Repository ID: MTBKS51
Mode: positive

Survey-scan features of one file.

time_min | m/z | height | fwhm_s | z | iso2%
14.25 | 243.885 | 4.0e1 | 7 | - | -
14.25 | 716.542 | 3.7e1 | 12 | - | -
14.26 | 352.319 | 1.2e2 | 5 | 1 | -
14.26 | 223.986 | 5.9e1 | 23 | - | -
14.26 | 615.488 | 5.3e1 | 26 | - | -
14.26 | 366.319 | 4.5e1 | 9 | - | -
14.27 | 482.402 | 9.2e1 | 29 | - | -
14.27 | 658.512 | 1.1e2 | 6 | - | -
14.27 | 661.224 | 1.0e2 | 18 | - | -
14.27 | 571.466 | 6.2e1 | 6 | - | -
14.27 | 746.561 | 5.9e1 | 8 | - | -
14.27 | 527.426 | 4.9e1 | 7 | - | -
14.27 | 703.534 | 4.3e1 | 18 | - | -
14.27 | 439.383 | 3.7e1 | 4 | - | -
14.29 | 496.420 | 6.0e1 | 13 | - | -
14.29 | 512.406 | 5.1e1 | 3 | - | -
14.29 | 483.409 | 4.5e1 | 6 | - | -
14.29 | 476.422 | 4.3e1 | 8 | - | -
14.29 | 478.430 | 4.1e1 | 3 | - | -
14.29 | 451.397 | 3.9e1 | 4 | - | -
14.30 | 424.371 | 6.0e1 | 20 | - | -
14.30 | 584.465 | 4.9e1 | 5 | - | -
14.31 | 452.398 | 1.0e2 | 13 | - | -
14.32 | 571.454 | 5.8e1 | 3 | - | -
14.32 | 421.348 | 4.7e1 | 8 | - | -
14.32 | 616.467 | 4.6e1 | 5 | - | -
14.32 | 445.329 | 3.9e1 | 8 | - | -
14.32 | 485.379 | 3.8e1 | 6 | - | -
14.33 | 527.426 | 4.4e1 | 4 | - | -
14.34 | 149.953 | 9.7e1 | 78 | - | -
14.34 | 438.385 | 8.5e1 | 23 | - | -
14.34 | 672.518 | 3.8e1 | 12 | - | -
14.35 | 186.978 | 8.3e1 | 41 | - | -
14.35 | 223.985 | 5.2e1 | 5 | 1 | -
14.35 | 466.423 | 5.2e1 | 8 | - | -
14.35 | 571.467 | 4.5e1 | 3 | - | -
14.38 | 421.342 | 5.2e1 | 7 | - | -
14.38 | 498.397 | 4.9e1 | 14 | - | -
14.38 | 182.959 | 1.0e2 | 15 | - | -
14.38 | 464.415 | 4.9e1 | 24 | - | -
14.38 | 450.406 | 4.3e1 | 4 | - | -
14.39 | 655.276 | 5.7e1 | 11 | - | -
14.39 | 512.414 | 5.6e1 | 5 | - | -
14.39 | 453.404 | 4.3e1 | 9 | - | -
14.39 | 149.024 | 4.2e1 | 21 | - | -
14.39 | 377.320 | 3.9e1 | 19 | - | -
14.40 | 410.350 | 7.1e1 | 28 | - | -
14.40 | 465.408 | 4.2e1 | 3 | - | -
14.41 | 223.990 | 5.7e1 | 10 | - | -
14.42 | 746.552 | 5.0e1 | 7 | - | -
14.43 | 452.402 | 9.8e1 | 52 | - | -
14.43 | 659.516 | 4.8e1 | 15 | - | -
14.43 | 655.276 | 5.7e1 | 11 | - | -
14.43 | 453.410 | 5.1e1 | 7 | - | -
14.43 | 464.410 | 4.9e1 | 6 | - | -
14.43 | 419.340 | 4.3e1 | 6 | - | -
14.44 | 570.454 | 1.2e2 | 31 | 1 | -
14.44 | 454.371 | 7.0e1 | 12 | - | -
14.44 | 492.445 | 4.7e1 | 8 | - | -
14.44 | 584.473 | 4.1e1 | 4 | - | -
14.45 | 366.323 | 4.3e1 | 8 | - | -
14.46 | 529.439 | 5.6e1 | 11 | - | -
14.47 | 379.302 | 3.9e1 | 4 | - | -
14.48 | 182.960 | 9.6e1 | 7 | - | -
14.48 | 527.431 | 4.3e1 | 8 | - | -
14.48 | 424.356 | 6.0e1 | 5 | - | -
14.48 | 367.194 | 4.8e1 | 5 | - | -
14.48 | 479.420 | 3.9e1 | 3 | - | -
14.49 | 113.015 | 5.8e1 | 67 | - | -
14.49 | 335.275 | 5.0e1 | 5 | - | -
14.49 | 284.905 | 4.4e1 | 7 | - | -
14.49 | 450.405 | 4.3e1 | 4 | - | -
14.49 | 477.418 | 4.0e1 | 6 | - | -
14.49 | 453.779 | 3.8e1 | 4 | - | -
14.50 | 438.379 | 7.6e1 | 4 | - | -
14.50 | 746.563 | 6.3e1 | 5 | - | -
14.50 | 408.360 | 5.7e1 | 19 | - | -
14.50 | 243.880 | 5.2e1 | 4 | 1 | -
14.51 | 427.382 | 5.9e1 | 18 | - | -
14.51 | 443.330 | 5.1e1 | 20 | - | -
14.51 | 465.403 | 4.9e1 | 9 | - | -
14.52 | 487.369 | 6.1e1 | 13 | - | -
14.52 | 427.375 | 5.6e1 | 22 | - | -
14.54 | 464.417 | 5.7e1 | 6 | - | -
14.54 | 165.989 | 4.2e1 | 8 | - | -
14.54 | 476.415 | 5.7e1 | 7 | - | -
14.54 | 367.186 | 4.8e1 | 6 | - | -
14.55 | 257.264 | 1.4e2 | 3 | - | -
14.55 | 655.269 | 5.0e1 | 6 | - | -
14.55 | 492.457 | 3.8e1 | 3 | - | -
14.56 | 174.955 | 3.7e1 | 4 | - | -
14.57 | 475.412 | 4.9e1 | 4 | - | -
14.57 | 450.395 | 4.8e1 | 6 | - | -
14.57 | 530.450 | 4.8e1 | 5 | - | -
14.58 | 153.950 | 5.4e1 | 21 | - | -
14.58 | 454.435 | 4.9e1 | 6 | - | -
14.59 | 490.435 | 4.6e1 | 4 | - | -
14.59 | 401.280 | 4.1e1 | 6 | - | -
14.59 | 528.409 | 8.5e1 | 19 | - | -
14.60 | 257.266 | 1.4e2 | 3 | - | -
14.60 | 526.433 | 9.1e1 | 4 | - | -
14.60 | 512.413 | 5.7e1 | 12 | - | -
14.60 | 584.466 | 4.8e1 | 4 | - | -
14.60 | 489.409 | 4.0e1 | 6 | - | -
14.60 | 491.424 | 3.8e1 | 18 | - | -
14.60 | 174.960 | 3.8e1 | 7 | - | -
14.61 | 466.423 | 7.3e1 | 7 | - | -
14.61 | 465.394 | 6.4e1 | 8 | - | -
14.61 | 396.339 | 5.8e1 | 3 | - | -
14.61 | 467.430 | 4.5e1 | 7 | - | -
14.61 | 102.129 | 4.1e1 | 6 | - | -
14.61 | 433.344 | 3.8e1 | 6 | - | -
14.61 | 352.317 | 3.7e1 | 3 | - | -
14.62 | 746.562 | 6.0e1 | 4 | - | -
14.62 | 504.450 | 4.3e1 | 4 | - | -
14.63 | 721.373 | 7.4e1 | 8 | - | -
14.63 | 724.367 | 5.5e1 | 11 | - | -
14.63 | 780.248 | 5.5e1 | 10 | - | -
14.63 | 464.406 | 5.2e1 | 7 | - | -
14.63 | 453.399 | 4.8e1 | 6 | - | -
14.63 | 367.185 | 3.9e1 | 3 | - | -
14.63 | 439.384 | 3.8e1 | 5 | - | -
14.64 | 484.382 | 1.0e2 | 44 | - | -
14.64 | 408.357 | 4.9e1 | 5 | - | -
14.64 | 506.458 | 4.3e1 | 8 | - | -
14.64 | 491.431 | 4.1e1 | 4 | - | -
14.64 | 422.359 | 3.9e1 | 5 | - | -
14.65 | 243.884 | 7.0e1 | 20 | - | -
14.65 | 478.428 | 6.1e1 | 18 | - | -
14.65 | 423.341 | 4.8e1 | 3 | - | -
14.65 | 556.432 | 4.7e1 | 7 | - | -
14.65 | 788.606 | 3.9e1 | 7 | - | -
14.65 | 145.954 | 3.8e1 | 14 | - | -
14.65 | 498.396 | 6.0e1 | 9 | - | -
14.66 | 492.444 | 5.6e1 | 9 | - | -
14.66 | 696.333 | 4.2e1 | 8 | - | -
14.66 | 449.377 | 3.9e1 | 21 | - | -
14.66 | 463.388 | 3.9e1 | 4 | - | -
14.66 | 722.382 | 3.7e1 | 7 | - | -
14.67 | 614.479 | 9.8e1 | 8 | - | -
14.67 | 480.444 | 5.8e1 | 8 | - | -
14.67 | 388.136 | 4.8e1 | 10 | 2 | -
14.67 | 628.500 | 4.5e1 | 6 | - | -
14.68 | 478.436 | 6.9e1 | 5 | - | -
14.68 | 542.432 | 5.4e1 | 15 | - | -
14.68 | 366.318 | 5.0e1 | 27 | - | -
14.68 | 445.318 | 4.3e1 | 3 | - | -
14.68 | 505.437 | 3.8e1 | 7 | - | -
14.69 | 506.463 | 5.1e1 | 7 | - | -
14.70 | 257.264 | 1.4e2 | 11 | - | -
14.70 | 284.909 | 5.3e1 | 22 | - | -
14.70 | 493.440 | 4.8e1 | 9 | - | -
14.70 | 419.336 | 6.4e1 | 12 | - | -
14.70 | 640.295 | 4.8e1 | 5 | - | -
14.70 | 616.477 | 4.4e1 | 3 | - | -
14.70 | 468.457 | 3.7e1 | 4 | - | -
14.71 | 490.430 | 5.3e1 | 8 | - | -
14.71 | 527.434 | 5.1e1 | 5 | - | -
14.72 | 475.403 | 8.7e1 | 16 | - | -
14.72 | 410.346 | 7.1e1 | 10 | - | -
14.72 | 335.278 | 5.1e1 | 4 | - | -
14.72 | 696.344 | 4.4e1 | 8 | 1 | -
14.73 | 721.367 | 8.2e1 | 3 | - | -
14.73 | 636.291 | 7.4e1 | 10 | - | -
14.73 | 243.885 | 6.3e1 | 8 | - | -
14.73 | 512.400 | 5.5e1 | 4 | - | -
14.73 | 464.420 | 5.4e1 | 5 | - | -
14.73 | 450.403 | 4.5e1 | 8 | - | -
14.74 | 639.301 | 1.2e2 | 10 | - | -
14.74 | 530.464 | 5.9e1 | 7 | - | -
14.74 | 380.327 | 4.1e1 | 9 | - | -
14.74 | 519.458 | 3.8e1 | 6 | - | -
14.74 | 144.983 | 3.8e1 | 15 | - | -
14.75 | 636.300 | 8.3e1 | 4 | - | -
14.75 | 141.983 | 7.8e1 | 44 | - | -
14.75 | 485.387 | 5.6e1 | 11 | - | -
14.75 | 408.359 | 4.6e1 | 14 | - | -
14.75 | 508.461 | 4.3e1 | 8 | - | -
14.75 | 397.335 | 3.9e1 | 3 | - | -
14.75 | 562.513 | 3.8e1 | 4 | - | -
14.76 | 422.364 | 4.8e1 | 5 | - | -
14.76 | 491.433 | 3.9e1 | 5 | - | -
14.76 | 614.490 | 9.8e1 | 9 | - | -
14.76 | 243.881 | 7.1e1 | 11 | - | -
14.76 | 492.453 | 6.6e1 | 6 | - | -
14.76 | 520.477 | 3.9e1 | 4 | - | -
14.77 | 473.382 | 4.1e1 | 5 | - | -
14.78 | 538.514 | 4.7e1 | 5 | - | -
14.78 | 590.564 | 3.8e1 | 9 | - | -
14.79 | 480.449 | 6.9e1 | 7 | - | -
14.79 | 465.404 | 6.5e1 | 9 | - | -
14.79 | 527.426 | 5.8e1 | 13 | - | -
14.79 | 443.336 | 4.9e1 | 9 | - | -
14.79 | 449.373 | 4.5e1 | 6 | - | -
14.79 | 543.445 | 4.4e1 | 7 | - | -
14.79 | 550.521 | 3.9e1 | 11 | - | -
14.79 | 377.321 | 3.8e1 | 7 | - | -
14.80 | 573.459 | 4.7e1 | 8 | - | -
14.80 | 386.193 | 4.0e1 | 12 | - | -
14.81 | 270.275 | 8.6e1 | 6 | - | -
